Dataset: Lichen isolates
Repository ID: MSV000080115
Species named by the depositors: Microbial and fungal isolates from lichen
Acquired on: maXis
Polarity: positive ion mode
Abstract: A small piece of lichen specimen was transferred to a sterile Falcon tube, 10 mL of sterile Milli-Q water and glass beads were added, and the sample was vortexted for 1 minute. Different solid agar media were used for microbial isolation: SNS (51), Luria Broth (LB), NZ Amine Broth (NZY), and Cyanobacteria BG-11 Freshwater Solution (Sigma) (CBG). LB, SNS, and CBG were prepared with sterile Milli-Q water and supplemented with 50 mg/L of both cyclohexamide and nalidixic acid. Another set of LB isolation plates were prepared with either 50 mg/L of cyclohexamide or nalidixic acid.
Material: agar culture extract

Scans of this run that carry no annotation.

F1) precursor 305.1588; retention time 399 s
121.0376 / 56, 132.0826 / 54, 140.0709 / 60, 151.0891 / 49, 156.8381 / 42, 180.9987 / 49, 192.9086 / 45, 195.0889 / 102, 204.0563 / 43, 207.0926 / 44, 217.9285 / 42, 225.0969 / 49, 245.0933 / 45, 245.9010 / 53, 246.8976 / 54, 248.1407 / 48, 251.0682 / 47, 254.1144 / 46, 261.0780 / 42, 264.0839 / 49, 264.8931 / 45, 273.1224 / 52, 278.9422 / 60, 285.0753 / 48, 286.1012 / 47, 302.2740 / 60, 303.1398 / 99, 305.1556 / 999

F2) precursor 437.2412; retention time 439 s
104.0181 / 617, 165.1358 / 661, 186.0924 / 764, 197.1336 / 705, 220.0347 / 690, 220.0878 / 690, 221.7978 / 822, 261.1523 / 617, 290.1760 / 969, 292.1151 / 720, 295.1709 / 617, 297.7995 / 779, 302.2052 / 999, 316.1505 / 794, 327.1298 / 690, 333.0892 / 794, 339.1390 / 822, 339.2893 / 676, 349.4275 / 779, 351.2305 / 764, 357.8543 / 822, 363.9702 / 794, 375.3119 / 647, 381.3589 / 867, 405.0400 / 647, 412.7188 / 779, 414.1230 / 764, 416.1902 / 749

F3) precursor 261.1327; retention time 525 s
115.9595 / 73, 136.9346 / 60, 143.9977 / 70, 198.1156 / 76, 215.0588 / 70, 216.1196 / 60, 218.8582 / 76, 231.9994 / 62, 254.9434 / 81, 256.7548 / 71, 259.1240 / 125, 261.1303 / 999

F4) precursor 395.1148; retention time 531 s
79.9654 / 233, 98.0233 / 147, 120.0805 / 209, 155.1850 / 160, 168.0329 / 127, 173.0706 / 205, 180.0762 / 201, 200.0955 / 180, 201.0792 / 291, 210.1168 / 229, 228.0766 / 201, 229.0788 / 201, 250.0576 / 999, 251.0593 / 466, 262.9564 / 168, 267.0811 / 151, 269.8987 / 151, 288.2498 / 168, 293.1227 / 151, 314.7786 / 168, 326.0721 / 156, 327.8103 / 151, 330.0013 / 176, 353.2511 / 147, 374.0480 / 164, 375.1382 / 172, 376.1566 / 205, 393.2161 / 143

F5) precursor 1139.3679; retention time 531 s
174.1799 / 26, 250.0565 / 49, 251.0683 / 24, 268.0638 / 22, 317.0923 / 21, 336.0925 / 25, 369.6535 / 20, 373.1254 / 51, 383.8502 / 25, 394.9913 / 27, 395.1094 / 999, 396.1136 / 212, 397.1134 / 39, 406.3947 / 24, 413.1223 / 63, 414.1227 / 23, 535.0186 / 23, 578.6750 / 20, 661.0507 / 23, 763.9319 / 23, 765.6859 / 22, 766.7015 / 20, 767.2316 / 218, 768.2354 / 128, 769.2370 / 69

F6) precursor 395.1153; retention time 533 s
54.9405 / 20, 130.0616 / 26, 130.0911 / 22, 139.9626 / 26, 159.1975 / 19, 168.0488 / 25, 199.0776 / 21, 201.1837 / 26, 215.1259 / 22, 228.0730 / 21, 229.0744 / 21, 230.0692 / 20, 250.0556 / 137, 251.0590 / 25, 251.1157 / 22, 257.0706 / 21, 357.9614 / 29, 358.1385 / 20, 370.1206 / 18, 374.1328 / 20, 392.1369 / 21, 392.8161 / 26, 393.2101 / 62, 393.2778 / 28, 395.1116 / 999

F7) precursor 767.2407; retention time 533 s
59.8905 / 29, 152.1479 / 29, 171.0707 / 26, 228.0767 / 86, 230.0843 / 27, 236.2690 / 26, 249.8557 / 29, 250.0589 / 151, 306.1414 / 31, 347.0594 / 25, 373.1235 / 52, 374.1347 / 40, 391.2004 / 26, 395.0085 / 26, 395.1103 / 999, 396.1113 / 434, 396.4814 / 29, 397.1185 / 66, 398.1095 / 30, 413.1216 / 49, 414.1266 / 25, 429.0852 / 38, 514.6697 / 34, 578.6575 / 53, 579.1492 / 33, 579.6475 / 26, 587.6783 / 27, 764.7248 / 29

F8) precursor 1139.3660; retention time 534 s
250.0580 / 54, 395.1122 / 999, 396.1156 / 194, 397.1201 / 55, 413.1191 / 28, 578.6572 / 21, 764.7324 / 35, 767.2347 / 308, 768.2373 / 154, 769.2390 / 35, 950.7942 / 29

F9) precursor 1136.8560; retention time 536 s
395.1112 / 999, 396.1134 / 255, 397.1165 / 34, 413.1263 / 29, 578.1634 / 51, 578.6685 / 29, 587.1498 / 21, 767.2330 / 330, 768.2382 / 195, 769.2362 / 64, 950.2872 / 24

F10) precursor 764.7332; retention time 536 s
125.0671 / 31, 130.9531 / 26, 147.0701 / 30, 228.0760 / 137, 250.0578 / 96, 251.0572 / 35, 284.0385 / 28, 321.8348 / 28, 326.0870 / 24, 329.0770 / 31, 373.1306 / 90, 374.1317 / 24, 391.1368 / 48, 392.1075 / 36, 395.0305 / 31, 395.1112 / 999, 396.1134 / 241, 397.1242 / 58, 401.1071 / 42, 413.1218 / 77, 417.0732 / 24, 506.1407 / 26, 578.1628 / 24, 581.1540 / 26, 656.1573 / 33, 657.1736 / 26, 675.1631 / 26, 718.2842 / 25

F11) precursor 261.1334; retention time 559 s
123.1070 / 63, 181.9426 / 85, 186.9866 / 99, 196.1399 / 78, 207.8783 / 109, 217.8552 / 60, 218.8287 / 75, 219.0643 / 75, 222.9789 / 60, 234.9492 / 71, 243.0630 / 68, 244.8629 / 73, 250.8382 / 95, 261.1294 / 999

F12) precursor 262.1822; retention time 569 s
92.1169 / 136, 108.0038 / 184, 124.0398 / 210, 127.9413 / 184, 135.0524 / 151, 138.0526 / 155, 138.0877 / 144, 138.9802 / 147, 153.0725 / 210, 156.9755 / 140, 166.0827 / 357, 175.0269 / 177, 183.9078 / 151, 187.8042 / 140, 192.1053 / 159, 205.9574 / 199, 210.0507 / 177, 216.0964 / 129, 223.8866 / 218, 223.9580 / 184, 229.9578 / 155, 239.0645 / 144, 245.0469 / 162, 260.1338 / 144, 262.1794 / 999

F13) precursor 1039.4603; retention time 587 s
119.0860 / 55, 148.0407 / 111, 175.1138 / 52, 216.0232 / 69, 217.0336 / 52, 266.0800 / 180, 267.0772 / 53, 276.1242 / 59, 276.1573 / 58, 313.9108 / 52, 319.1656 / 63, 331.1197 / 50, 347.9817 / 53, 373.2096 / 64, 403.9472 / 61, 404.1752 / 54, 415.3187 / 57, 421.4252 / 52, 485.2105 / 55, 490.0606 / 69, 502.2179 / 322, 503.2272 / 166, 520.2304 / 999, 521.2358 / 296, 522.2483 / 108, 523.2484 / 61, 840.0366 / 62, 995.9860 / 67

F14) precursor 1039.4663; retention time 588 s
122.0555 / 26, 148.0377 / 50, 149.0485 / 25, 172.0718 / 25, 179.1053 / 26, 192.0721 / 30, 199.1169 / 25, 216.0287 / 47, 218.0434 / 49, 219.0544 / 53, 226.2692 / 24, 240.0615 / 40, 266.0825 / 65, 267.0856 / 39, 296.0983 / 28, 379.1620 / 25, 424.2120 / 26, 430.0118 / 25, 484.2121 / 50, 485.2104 / 36, 502.2218 / 193, 503.2264 / 110, 504.2211 / 33, 505.2358 / 47, 520.2332 / 999, 521.2365 / 386, 522.2386 / 86, 1039.4745 / 45

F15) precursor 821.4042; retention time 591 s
44.9628 / 47, 109.0550 / 53, 128.0944 / 49, 164.9134 / 44, 171.8423 / 42, 187.1365 / 47, 215.0473 / 46, 282.3067 / 38, 284.1672 / 44, 289.0887 / 54, 292.7210 / 52, 300.1570 / 39, 302.1729 / 999, 303.1764 / 143, 304.1795 / 143, 305.1359 / 42, 326.1978 / 51, 335.1666 / 46, 343.7731 / 53, 503.2249 / 38, 512.2978 / 37, 520.2383 / 156, 521.2223 / 43, 524.1868 / 40, 542.2083 / 52, 569.2059 / 44, 582.2383 / 46, 655.0369 / 37

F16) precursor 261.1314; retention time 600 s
101.0277 / 54, 124.0188 / 42, 125.0404 / 49, 154.0667 / 46, 160.1259 / 52, 174.1383 / 50, 178.9885 / 34, 179.0870 / 42, 180.0792 / 44, 180.9537 / 38, 189.8624 / 50, 202.8872 / 40, 204.0768 / 67, 204.9962 / 38, 212.0866 / 54, 217.8616 / 43, 217.8851 / 35, 218.0555 / 43, 223.0359 / 54, 225.1155 / 44, 229.1800 / 38, 241.1434 / 34, 243.0045 / 37, 245.0815 / 55, 257.2083 / 45, 259.2395 / 43, 261.1308 / 999

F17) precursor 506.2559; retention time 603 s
122.1002 / 79, 135.1220 / 79, 148.0390 / 153, 159.0423 / 71, 166.0941 / 88, 173.0564 / 129, 187.0633 / 72, 202.0487 / 136, 203.1652 / 75, 213.0879 / 113, 244.0420 / 83, 277.1443 / 85, 301.1515 / 72, 309.1724 / 75, 320.1342 / 69, 321.1927 / 123, 325.1859 / 67, 336.1737 / 69, 338.1911 / 67, 341.7839 / 67, 345.2256 / 69, 367.1900 / 113, 390.0175 / 67, 440.1173 / 74, 467.0309 / 85, 467.8054 / 74, 492.3598 / 67, 506.2539 / 999

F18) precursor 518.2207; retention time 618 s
93.0707 / 89, 106.0313 / 95, 122.0568 / 137, 141.0032 / 91, 148.0407 / 505, 171.1152 / 91, 174.1066 / 101, 190.0420 / 101, 215.0737 / 103, 218.1406 / 99, 234.0353 / 89, 238.0379 / 87, 239.0616 / 111, 251.0246 / 85, 264.8872 / 93, 277.1274 / 89, 279.8244 / 95, 281.1043 / 89, 319.1624 / 99, 330.1175 / 85, 363.3747 / 91, 366.1610 / 117, 392.9626 / 91, 434.8133 / 93, 440.0040 / 89, 489.9641 / 93, 515.4157 / 85, 518.2188 / 999

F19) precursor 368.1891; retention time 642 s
102.1328 / 46, 111.9842 / 54, 131.0464 / 45, 148.0730 / 54, 149.0574 / 62, 182.0635 / 50, 187.0548 / 51, 188.0686 / 44, 189.9212 / 43, 216.0647 / 609, 220.0672 / 44, 229.0742 / 51, 230.0830 / 190, 244.0963 / 120, 254.1718 / 44, 258.1101 / 223, 283.1735 / 43, 284.1306 / 129, 296.0642 / 48, 298.1638 / 45, 306.8629 / 46, 322.1524 / 46, 348.1365 / 57, 349.1448 / 50, 352.8588 / 58, 354.2054 / 999, 358.7718 / 46, 366.1484 / 70

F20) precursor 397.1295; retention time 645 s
115.9360 / 70, 157.0103 / 78, 237.9885 / 110, 315.1815 / 81, 330.0376 / 70, 336.0598 / 83, 353.1353 / 69, 379.3171 / 99, 380.1665 / 74, 381.2966 / 99, 394.2013 / 211, 394.8267 / 76, 395.2000 / 58, 395.2895 / 63, 397.1251 / 999

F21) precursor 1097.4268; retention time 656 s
381.1324 / 999, 382.1342 / 269, 383.1389 / 38, 739.2757 / 120, 740.2805 / 60

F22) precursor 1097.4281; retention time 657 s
107.1266 / 30, 170.8603 / 33, 214.1699 / 28, 267.0036 / 28, 285.1030 / 25, 289.1500 / 38, 294.9219 / 27, 316.3315 / 29, 369.0232 / 27, 381.1319 / 999, 381.2079 / 43, 381.9972 / 33, 382.1362 / 333, 383.1328 / 42, 384.1391 / 28, 384.6548 / 26, 422.1698 / 26, 486.4990 / 33, 518.0628 / 33, 653.6377 / 31, 738.8544 / 32, 739.2723 / 201, 740.2789 / 103, 741.2690 / 26, 819.8380 / 26

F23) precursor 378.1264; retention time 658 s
130.0709 / 775, 130.1254 / 552, 156.0892 / 626, 181.0902 / 597, 226.0302 / 954, 228.0785 / 581, 234.9830 / 745, 260.1117 / 671, 283.9414 / 597, 290.8854 / 701, 316.9193 / 760, 332.0444 / 537, 351.9998 / 820, 352.0670 / 581, 354.8698 / 716, 357.0139 / 581, 357.2156 / 999, 358.1467 / 641, 358.2145 / 626, 359.1343 / 552, 361.1564 / 701, 378.1230 / 984

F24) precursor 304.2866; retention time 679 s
53.0569 / 42, 92.8825 / 31, 93.9193 / 35, 93.9965 / 32, 101.1036 / 36, 116.9411 / 26, 118.0844 / 33, 132.9305 / 27, 153.8516 / 29, 154.0887 / 25, 165.1614 / 26, 204.8506 / 26, 207.2418 / 35, 208.0305 / 30, 215.8916 / 30, 220.8473 / 28, 222.7830 / 30, 246.9010 / 31, 256.2628 / 301, 257.2657 / 69, 258.0002 / 32, 258.2464 / 27, 258.2688 / 65, 263.8934 / 35, 265.0295 / 27, 295.0513 / 26, 300.6744 / 26, 304.2834 / 999

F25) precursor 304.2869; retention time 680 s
54.9494 / 14, 122.0818 / 19, 162.9309 / 10, 163.0401 / 11, 168.0799 / 11, 169.0748 / 10, 181.0042 / 11, 187.1255 / 14, 205.0329 / 10, 211.0874 / 11, 225.8922 / 10, 226.9104 / 11, 242.9917 / 12, 250.2051 / 12, 256.2618 / 127, 257.2644 / 30, 268.2763 / 14, 270.9102 / 11, 278.3478 / 11, 284.9312 / 13, 286.2679 / 19, 286.3305 / 11, 292.0164 / 10, 299.7812 / 13, 300.1366 / 12, 302.1766 / 14, 302.2571 / 11, 304.2839 / 999

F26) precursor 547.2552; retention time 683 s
172.9530 / 61, 183.0774 / 59, 241.1246 / 49, 258.1314 / 102, 263.0471 / 58, 265.1009 / 75, 317.8196 / 73, 325.1100 / 73, 344.7001 / 66, 358.7756 / 51, 363.8603 / 59, 375.1617 / 49, 393.0927 / 62, 398.1678 / 54, 403.8073 / 62, 403.8553 / 51, 415.1647 / 66, 421.1925 / 55, 426.0879 / 69, 454.2155 / 82, 488.4319 / 54, 503.2519 / 58, 519.2543 / 64, 526.2212 / 65, 542.7303 / 61, 544.1315 / 62, 544.2509 / 86, 547.2524 / 999

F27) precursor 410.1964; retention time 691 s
114.0431 / 73, 144.0375 / 73, 242.8463 / 95, 272.1767 / 89, 276.0287 / 83, 323.1288 / 73, 329.3335 / 83, 347.1140 / 117, 354.1465 / 109, 389.6675 / 107, 392.1818 / 340, 393.1805 / 144, 394.1834 / 67, 395.1676 / 115, 397.2990 / 71, 405.3772 / 73, 410.1956 / 999

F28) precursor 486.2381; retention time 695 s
147.0418 / 450, 148.0125 / 220, 148.0405 / 999, 149.0701 / 220, 173.0612 / 205, 177.1639 / 255, 190.0607 / 240, 202.0484 / 245, 205.1541 / 405, 210.1022 / 230, 221.0718 / 215, 256.0342 / 255, 259.1583 / 210, 306.1584 / 215, 312.9553 / 225, 333.0160 / 220, 337.9409 / 235, 351.1888 / 205, 353.0600 / 230, 369.2040 / 604, 376.3221 / 205, 413.2479 / 225, 425.1966 / 340, 426.1527 / 295, 441.0723 / 250, 460.2565 / 200, 467.2485 / 200, 482.1391 / 245

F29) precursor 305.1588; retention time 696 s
95.0858 / 83, 107.0539 / 84, 145.1713 / 89, 171.9801 / 62, 200.9067 / 71, 215.9290 / 83, 225.9664 / 69, 228.0896 / 73, 242.7430 / 79, 245.8944 / 84, 259.1293 / 66, 265.0288 / 74, 266.9505 / 67, 278.0318 / 74, 281.9215 / 160, 302.2944 / 59, 303.1393 / 76, 303.2191 / 76, 305.1543 / 999

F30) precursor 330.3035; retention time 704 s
93.0169 / 94, 107.0667 / 81, 125.1338 / 86, 129.9868 / 83, 131.9502 / 76, 139.0492 / 78, 139.8380 / 76, 141.9690 / 76, 145.0555 / 89, 157.0603 / 78, 183.9106 / 86, 195.1132 / 623, 211.1512 / 83, 217.8594 / 108, 227.0395 / 76, 236.9796 / 80, 261.1360 / 92, 263.8612 / 88, 267.1107 / 83, 268.2622 / 183, 270.1411 / 94, 270.2851 / 105, 271.2906 / 78, 297.1303 / 92, 305.0562 / 80, 308.8638 / 118, 328.1660 / 335, 330.3010 / 999
